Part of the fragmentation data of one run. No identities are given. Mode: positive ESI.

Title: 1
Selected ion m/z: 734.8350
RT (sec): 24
mz;intensity
234.917;67
292.874;88
316.920;100
332.892;60
414.893;41
456.879;44
512.873;64
554.856;59
610.848;73
734.836;48

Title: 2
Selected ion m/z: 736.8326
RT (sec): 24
mz;intensity
234.916;41
292.875;100
316.922;69
332.892;47
456.878;37
512.871;45
554.855;59
610.845;55
734.839;59
736.827;37

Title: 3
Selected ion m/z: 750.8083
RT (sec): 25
mz;intensity
292.873;100
316.919;55
472.855;41
512.871;36
554.856;56
570.828;40
610.846;39
734.834;46
736.834;41
750.812;47

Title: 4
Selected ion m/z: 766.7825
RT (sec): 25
mz;intensity
292.876;100
316.919;51
472.854;55
488.831;28
512.870;26
554.857;38
570.828;55
586.801;30
750.806;34
766.786;40

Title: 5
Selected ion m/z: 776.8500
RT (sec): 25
mz;intensity
292.874;96
316.918;100
318.918;41
472.854;59
496.896;40
498.899;41
570.830;61
596.875;59
750.807;41
776.851;98

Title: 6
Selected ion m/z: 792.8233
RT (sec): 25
mz;intensity
234.916;43
316.919;100
318.918;70
496.897;46
498.896;60
514.873;47
596.870;85
612.849;46
776.852;84
792.823;81

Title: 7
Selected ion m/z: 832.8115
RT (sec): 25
mz;intensity
292.875;48
316.918;100
318.918;69
496.902;48
498.897;67
514.871;47
596.873;61
612.847;60
776.851;72
792.831;68

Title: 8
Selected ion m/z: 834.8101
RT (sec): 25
mz;intensity
292.874;70
316.920;100
496.897;57
514.873;58
594.872;60
596.875;97
612.847;56
776.851;79
792.823;89
834.817;61

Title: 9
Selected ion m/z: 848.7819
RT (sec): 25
mz;intensity
292.874;71
316.917;100
496.900;74
554.852;60
596.870;83
776.851;59
792.826;80
832.813;58
834.809;77
848.784;85

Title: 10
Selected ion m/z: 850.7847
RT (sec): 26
mz;intensity
292.873;100
316.917;57
472.853;59
496.900;44
554.853;56
570.830;59
792.830;66
832.812;57
848.787;85
850.785;55

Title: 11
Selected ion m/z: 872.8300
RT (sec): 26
mz;intensity
292.875;47
316.919;100
332.890;42
496.897;68
570.829;42
578.902;52
594.874;70
692.857;48
774.855;44
872.828;96

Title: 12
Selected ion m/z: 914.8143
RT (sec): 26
mz;intensity
234.916;35
316.919;100
332.895;33
398.922;30
414.899;32
496.897;84
578.899;45
594.875;78
774.854;57
872.830;90

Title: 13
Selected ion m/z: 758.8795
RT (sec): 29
mz;intensity
218.941;20
234.917;22
300.943;30
316.919;38
332.898;21
398.921;19
425.134;100
480.918;21
496.888;23
578.903;29

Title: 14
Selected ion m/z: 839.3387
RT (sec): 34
mz;intensity
425.135;32
453.165;100
839.337;15

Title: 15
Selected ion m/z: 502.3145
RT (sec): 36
mz;intensity
88.113;76
415.208;2
437.192;73
473.263;59
502.314;100

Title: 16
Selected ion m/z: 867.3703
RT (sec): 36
mz;intensity
453.165;100
454.057;12
454.244;8
454.378;11
454.409;10
454.554;25
454.720;19
454.880;14
455.056;10
867.366;41

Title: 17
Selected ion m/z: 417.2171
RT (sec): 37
mz;intensity
117.067;5
118.072;3
119.085;100
120.088;69
121.091;14
133.065;4
135.080;15
136.083;8
282.139;4
417.217;17

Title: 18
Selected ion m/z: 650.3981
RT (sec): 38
mz;intensity
219.172;9
281.137;10
415.207;58
416.211;12
417.214;21
460.266;100
462.275;24
599.430;21
616.459;72
650.401;12

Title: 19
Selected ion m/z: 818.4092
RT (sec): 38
mz;intensity
119.085;14
219.174;10
387.179;14
415.209;100
432.235;39
460.265;56
462.274;10
599.432;12
616.459;39
818.411;15

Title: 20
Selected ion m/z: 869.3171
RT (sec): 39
mz;intensity
437.192;12
453.166;49
454.170;74
455.167;100
851.391;5

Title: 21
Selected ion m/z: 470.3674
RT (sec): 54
mz;intensity
263.127;11
327.200;7
343.127;14
397.199;25
399.193;8
427.138;6
427.234;16
442.257;100
453.343;12
470.366;23

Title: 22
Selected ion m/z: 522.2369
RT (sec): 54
mz;intensity
260.992;5
337.023;10
393.085;36
397.200;4
442.257;15
449.148;100
453.340;3
470.365;7
509.204;3
522.236;12

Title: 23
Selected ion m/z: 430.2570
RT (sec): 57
mz;intensity
119.085;5
133.064;100
251.127;68
279.124;5
281.137;9
385.200;10
398.206;5
413.195;7
415.210;88
430.257;44

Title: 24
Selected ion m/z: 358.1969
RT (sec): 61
mz;intensity
59.063;26
149.024;28
163.074;76
292.984;21
313.144;15
341.092;100
343.125;12
343.224;34
343.244;40
358.197;50

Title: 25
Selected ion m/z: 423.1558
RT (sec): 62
mz;intensity
163.075;10
292.982;8
335.031;8
341.093;44
343.224;8
343.246;8
350.096;10
358.199;23
358.319;7
423.155;100

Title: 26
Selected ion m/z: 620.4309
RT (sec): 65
mz;intensity
133.085;6
230.247;14
263.127;51
277.216;8
327.078;9
344.317;5
397.200;42
442.258;31
603.406;23
620.437;100

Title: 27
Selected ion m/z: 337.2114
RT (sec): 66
mz;intensity
59.063;93
133.064;47
149.022;79
159.116;22
205.085;22
296.254;16
313.121;20
313.143;39
313.215;14
337.215;100

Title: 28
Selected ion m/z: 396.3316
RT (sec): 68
mz;intensity
149.023;82
173.132;13
209.080;15
215.142;11
219.141;25
274.273;100
279.158;18
313.120;32
321.242;21
386.203;14

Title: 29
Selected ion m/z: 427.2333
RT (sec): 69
mz;intensity
59.063;26
149.023;52
191.070;21
274.275;100
279.096;28
279.157;23
313.122;22
321.241;38
373.177;24
386.211;27

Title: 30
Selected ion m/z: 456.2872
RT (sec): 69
mz;intensity
59.063;29
149.024;32
156.139;33
274.274;100
279.155;24
313.118;31
321.243;28
379.292;19
386.195;24
456.283;32

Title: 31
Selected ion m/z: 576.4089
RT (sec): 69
mz;intensity
133.085;13
184.073;33
274.271;23
277.215;13
456.280;13
468.305;74
471.330;14
488.357;19
559.381;28
576.405;100

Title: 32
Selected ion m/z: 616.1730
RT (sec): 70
mz;intensity
184.072;9
274.274;13
277.217;11
456.284;8
468.306;48
488.356;10
557.159;9
559.376;27
576.406;100
616.173;71

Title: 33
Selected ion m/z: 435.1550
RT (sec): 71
mz;intensity
133.064;13
135.080;21
207.100;16
263.127;35
299.158;9
301.142;10
318.301;12
397.200;100
399.247;13
435.157;29

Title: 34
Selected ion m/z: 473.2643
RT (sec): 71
mz;intensity
59.062;48
207.103;12
263.129;30
301.141;15
397.198;100
399.245;14
423.330;10
435.158;48
444.329;14
473.259;18

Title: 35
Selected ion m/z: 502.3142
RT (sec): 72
mz;intensity
88.112;2
184.072;39
263.125;3
397.197;15
427.310;3
435.154;7
444.326;3
473.262;7
476.313;6
494.320;100

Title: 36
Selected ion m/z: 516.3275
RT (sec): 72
mz;intensity
119.084;4
184.072;35
361.284;4
397.198;17
399.242;4
435.154;8
473.260;9
476.315;11
494.323;100
502.301;8

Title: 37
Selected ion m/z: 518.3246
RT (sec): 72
mz;intensity
184.072;26
397.199;16
435.154;8
457.231;7
473.260;7
476.314;8
494.321;100
502.306;9
516.310;15
518.321;27

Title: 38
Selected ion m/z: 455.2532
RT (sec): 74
mz;intensity
59.062;28
135.079;4
199.109;5
207.099;16
217.122;3
263.127;27
397.198;100
419.180;14
442.256;16
455.251;7

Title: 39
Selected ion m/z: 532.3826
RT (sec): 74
mz;intensity
184.073;62
397.199;12
502.325;5
503.231;2
515.359;3
520.337;100
532.385;11

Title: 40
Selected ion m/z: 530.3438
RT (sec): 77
mz;intensity
88.113;4
281.247;5
299.258;6
317.268;4
354.277;3
385.272;39
508.280;13
526.289;100
526.423;4
530.341;20

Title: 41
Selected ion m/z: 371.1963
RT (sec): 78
mz;intensity
57.071;7
83.051;5
133.064;23
147.117;3
159.020;16
159.081;4
215.083;4
256.261;5
274.273;100
371.196;45

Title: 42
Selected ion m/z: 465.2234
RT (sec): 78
mz;intensity
133.065;16
159.018;17
215.082;11
231.098;6
256.260;7
274.273;100
371.197;63
371.229;6
405.164;16
465.220;33

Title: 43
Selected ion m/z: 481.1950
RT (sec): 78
mz;intensity
133.063;8
159.020;22
215.082;12
231.103;17
274.272;100
371.195;62
405.163;23
465.224;62
465.269;5
481.200;52

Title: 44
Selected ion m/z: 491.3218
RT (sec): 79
mz;intensity
133.065;59
184.072;38
231.099;23
249.112;68
274.274;48
371.198;32
465.230;53
482.324;100
488.301;41
491.324;35

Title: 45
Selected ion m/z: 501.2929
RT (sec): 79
mz;intensity
59.063;100
184.073;43
249.112;57
371.199;27
465.228;41
481.195;41
482.324;72
488.301;36
491.319;33
501.294;46

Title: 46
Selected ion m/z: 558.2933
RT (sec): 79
mz;intensity
146.982;5
337.275;4
465.223;5
482.319;12
483.247;50
499.221;8
501.294;6
542.320;100
542.427;8
558.295;52

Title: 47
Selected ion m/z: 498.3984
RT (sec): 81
mz;intensity
184.072;44
337.272;40
424.340;34
453.156;12
454.376;12
460.280;11
478.297;54
481.371;11
494.323;100
498.396;30

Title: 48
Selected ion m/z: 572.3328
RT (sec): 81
mz;intensity
184.073;91
283.171;21
337.274;45
424.341;55
460.278;19
478.289;47
478.322;52
494.319;100
498.398;50
572.325;46

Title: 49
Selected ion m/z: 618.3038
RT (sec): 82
mz;intensity
478.292;25
494.320;55
531.248;39
558.283;16
572.331;18
573.397;24
582.295;66
590.317;73
590.423;100
618.306;97

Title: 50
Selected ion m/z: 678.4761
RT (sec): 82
mz;intensity
478.292;12
494.320;23
531.248;17
558.286;18
582.294;29
590.322;33
590.423;42
618.174;21
618.303;100
678.474;70

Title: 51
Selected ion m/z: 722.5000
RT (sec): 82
mz;intensity
494.320;18
531.240;13
582.294;25
590.319;31
590.425;36
618.179;27
618.304;85
661.448;17
678.477;100
722.499;61

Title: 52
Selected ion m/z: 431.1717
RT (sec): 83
mz;intensity
57.072;5
59.061;5
215.141;5
223.052;10
243.017;13
279.116;5
335.175;5
347.234;4
375.121;6
431.173;100

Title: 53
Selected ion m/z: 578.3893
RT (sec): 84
mz;intensity
184.073;18
451.163;4
485.252;2
520.338;41
526.327;7
544.338;100
561.272;3
578.388;5

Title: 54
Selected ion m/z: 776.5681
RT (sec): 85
mz;intensity
133.085;4
177.112;3
184.072;4
451.164;4
502.329;3
520.338;40
544.337;31
578.389;5
591.357;12
776.570;100

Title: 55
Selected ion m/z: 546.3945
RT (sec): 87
mz;intensity
184.073;100
291.232;10
403.230;9
415.356;10
433.368;12
469.139;9
469.387;15
528.338;10
529.373;36
546.397;85

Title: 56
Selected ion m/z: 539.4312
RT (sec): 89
mz;intensity
146.981;12
184.072;32
313.273;22
459.244;35
485.348;6
496.336;93
502.294;20
502.371;7
518.320;100
521.417;7

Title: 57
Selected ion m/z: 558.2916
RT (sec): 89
mz;intensity
313.274;4
337.272;5
459.249;10
483.245;58
496.337;26
499.216;4
502.298;4
518.318;25
542.318;100
558.292;24

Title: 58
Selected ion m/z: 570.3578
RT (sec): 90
mz;intensity
184.072;38
459.245;13
483.246;52
496.336;25
509.262;19
518.319;26
542.317;99
558.291;40
568.335;83
570.353;100

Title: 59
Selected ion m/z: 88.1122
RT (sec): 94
mz;intensity
88.075;12
88.113;100

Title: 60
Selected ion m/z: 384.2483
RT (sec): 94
mz;intensity
133.064;45
133.075;8
141.072;29
142.080;21
156.096;7
189.126;100
327.077;14
339.237;11
346.020;36
346.304;14

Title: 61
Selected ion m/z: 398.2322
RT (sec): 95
mz;intensity
133.065;18
141.065;25
142.077;21
157.099;27
189.126;100
303.186;37
327.070;19
346.020;20
384.258;23
384.340;36

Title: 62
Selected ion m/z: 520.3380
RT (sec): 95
mz;intensity
104.107;4
184.073;31
223.169;3
315.180;4
414.332;5
441.319;3
461.249;5
502.325;7
508.334;11
520.334;100

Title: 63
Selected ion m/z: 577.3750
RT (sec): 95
mz;intensity
184.073;36
315.177;3
414.337;3
441.313;3
458.343;5
461.252;6
502.329;10
508.339;8
520.336;100
577.367;21

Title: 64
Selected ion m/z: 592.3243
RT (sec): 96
mz;intensity
184.072;18
441.311;3
447.339;3
461.251;4
464.303;3
502.320;7
508.337;5
520.335;100
577.365;34
592.330;9

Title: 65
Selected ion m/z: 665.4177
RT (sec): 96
mz;intensity
184.073;20
458.344;13
461.256;13
502.326;9
508.341;5
519.325;4
520.334;100
577.367;38
592.337;21
665.419;21

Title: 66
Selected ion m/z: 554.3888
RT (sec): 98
mz;intensity
184.072;17
478.327;6
496.339;100
517.369;28
554.391;9

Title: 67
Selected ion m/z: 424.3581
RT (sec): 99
mz;intensity
89.059;5
133.085;30
151.098;4
177.112;9
239.147;45
341.269;6
400.340;100
407.335;22
424.363;12

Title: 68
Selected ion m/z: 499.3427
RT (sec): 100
mz;intensity
124.999;7
184.072;95
186.077;3
313.272;7
419.253;2
478.326;20
496.337;100
499.346;20

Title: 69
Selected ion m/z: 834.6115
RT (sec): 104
mz;intensity
133.086;3
177.111;2
314.276;1
459.243;3
460.250;17
518.320;1
519.323;38
635.382;11
817.583;1
834.611;100

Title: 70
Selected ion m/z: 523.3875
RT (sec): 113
mz;intensity
104.107;8
124.999;5
184.073;100
185.075;15
258.109;2
339.287;3
340.291;3
504.342;16
505.346;22
521.687;3

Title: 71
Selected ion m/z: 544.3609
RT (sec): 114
mz;intensity
104.107;5
146.981;5
184.071;12
185.075;3
339.287;6
485.261;85
505.344;7
522.353;17
523.356;100

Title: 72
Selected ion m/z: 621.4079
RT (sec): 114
mz;intensity
339.286;4
485.261;55
522.351;3
523.355;16
544.334;100
621.413;22

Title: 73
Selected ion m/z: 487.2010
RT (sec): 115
mz;intensity
195.121;12
219.053;9
339.287;46
341.264;19
363.309;23
380.334;11
462.296;11
480.307;54
480.339;100
487.199;32

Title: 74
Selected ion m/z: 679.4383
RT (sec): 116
mz;intensity
133.085;3
177.111;4
371.225;32
553.427;5
570.453;100
679.434;10

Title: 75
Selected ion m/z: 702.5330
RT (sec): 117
mz;intensity
133.085;6
177.110;4
371.224;16
503.301;18
510.350;2
553.429;2
570.451;59
679.434;20
685.505;2
702.530;100

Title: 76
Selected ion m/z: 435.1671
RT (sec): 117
mz;intensity
55.062;6
117.009;20
147.019;20
159.019;3
159.035;5
165.030;30
183.040;30
229.000;94
379.107;15
435.163;100

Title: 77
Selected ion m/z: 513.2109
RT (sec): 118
mz;intensity
165.029;11
183.040;12
220.125;12
229.002;23
235.146;31
331.144;17
435.169;37
457.149;100
465.181;9
513.211;45

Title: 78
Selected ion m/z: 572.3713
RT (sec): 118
mz;intensity
133.085;6
177.111;5
283.175;2
327.201;45
371.225;2
372.229;4
373.231;5
509.402;8
526.429;100
572.371;8

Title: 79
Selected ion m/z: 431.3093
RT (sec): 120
mz;intensity
222.900;6
227.177;11
431.310;100

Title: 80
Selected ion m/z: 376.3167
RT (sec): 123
mz;intensity
147.116;22
159.018;8
301.283;17
303.224;26
319.297;9
336.321;45
348.294;9
353.186;100
353.331;9
376.322;27

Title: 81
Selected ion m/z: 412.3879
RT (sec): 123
mz;intensity
59.063;88
151.097;20
303.236;26
319.289;17
336.300;10
336.330;53
353.188;100
353.219;15
376.313;96
376.339;26

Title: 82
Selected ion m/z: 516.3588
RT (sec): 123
mz;intensity
151.092;13
303.232;14
319.289;16
336.298;10
336.326;26
353.188;41
353.213;8
353.319;8
376.319;100
457.291;29

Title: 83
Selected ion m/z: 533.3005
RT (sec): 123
mz;intensity
104.108;6
146.981;6
353.186;12
376.315;8
457.289;10
473.262;9
474.264;45
516.359;21
531.273;22
531.384;100

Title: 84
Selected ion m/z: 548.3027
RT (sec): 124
mz;intensity
119.086;41
133.065;9
263.127;9
397.199;9
474.265;25
516.362;7
531.271;100
531.383;27
533.337;51
548.305;46

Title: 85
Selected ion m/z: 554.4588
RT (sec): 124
mz;intensity
119.085;7
263.127;10
397.198;10
474.263;14
531.271;100
531.382;12
533.337;27
548.304;46
548.365;13
554.460;7

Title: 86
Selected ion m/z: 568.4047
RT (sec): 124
mz;intensity
184.072;16
474.262;14
510.352;85
531.270;100
531.381;18
533.337;32
548.305;45
548.361;19
554.254;25
554.456;14

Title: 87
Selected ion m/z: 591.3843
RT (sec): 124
mz;intensity
119.086;8
133.064;5
263.127;14
397.198;10
411.177;5
510.352;18
531.270;80
533.333;6
576.327;100
591.384;7

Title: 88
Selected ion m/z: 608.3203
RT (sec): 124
mz;intensity
263.125;10
397.199;11
411.175;8
510.353;17
531.269;79
548.309;11
576.328;100
591.333;25
591.378;14
608.317;35

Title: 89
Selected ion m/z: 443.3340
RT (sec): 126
mz;intensity
133.085;9
177.111;6
239.148;100
352.319;7
374.303;10
377.089;10
421.352;43
433.152;38
438.377;77
443.331;96

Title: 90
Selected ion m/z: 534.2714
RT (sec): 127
mz;intensity
184.072;27
377.091;12
433.153;77
478.210;5
489.214;6
492.344;13
510.354;100
512.203;5
512.360;57
534.272;40

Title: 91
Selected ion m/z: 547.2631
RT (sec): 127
mz;intensity
59.063;17
184.073;8
377.090;18
433.152;100
492.342;9
510.353;67
512.359;38
534.273;43
534.340;15
547.270;36

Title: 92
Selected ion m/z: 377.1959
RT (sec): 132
mz;intensity
55.084;6
147.018;47
151.096;21
165.035;100
195.124;73
321.018;93

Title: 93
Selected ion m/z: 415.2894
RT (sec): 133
mz;intensity
195.122;15
313.202;9
331.215;8
373.225;2
377.324;13
394.352;6
399.306;100

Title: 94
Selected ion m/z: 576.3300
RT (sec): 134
mz;intensity
119.085;14
133.064;3
263.126;4
397.201;4
419.180;2
531.271;32
553.254;100
576.328;40

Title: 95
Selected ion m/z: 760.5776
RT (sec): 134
mz;intensity
119.085;7
133.065;4
263.127;13
397.201;10
411.177;5
531.271;72
547.330;7
553.253;100
576.329;87
760.572;54

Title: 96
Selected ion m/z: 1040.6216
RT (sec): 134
mz;intensity
263.126;6
397.196;7
411.180;5
510.353;51
531.273;57
547.328;15
553.253;98
576.329;77
760.574;100
1040.613;8

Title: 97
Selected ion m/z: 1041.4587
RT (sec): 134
mz;intensity
397.201;2
510.353;55
511.356;14
531.270;24
547.329;5
553.253;100
576.327;32
760.572;44
1041.458;24

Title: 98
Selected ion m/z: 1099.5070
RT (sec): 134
mz;intensity
510.353;33
511.355;14
531.271;9
547.328;2
553.252;100
569.225;66
576.328;13
760.570;20
1041.457;20
1041.621;5

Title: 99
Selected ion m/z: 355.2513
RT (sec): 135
mz;intensity
56.965;5
58.980;2
71.950;6
295.192;25
313.201;100
331.214;65
331.240;3

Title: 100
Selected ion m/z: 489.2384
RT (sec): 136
mz;intensity
147.019;4
313.205;7
321.028;5
331.212;6
355.280;34
374.302;11
377.089;15
422.379;7
433.151;8
443.332;100

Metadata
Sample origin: Homo sapiens
Material: plasma
Project: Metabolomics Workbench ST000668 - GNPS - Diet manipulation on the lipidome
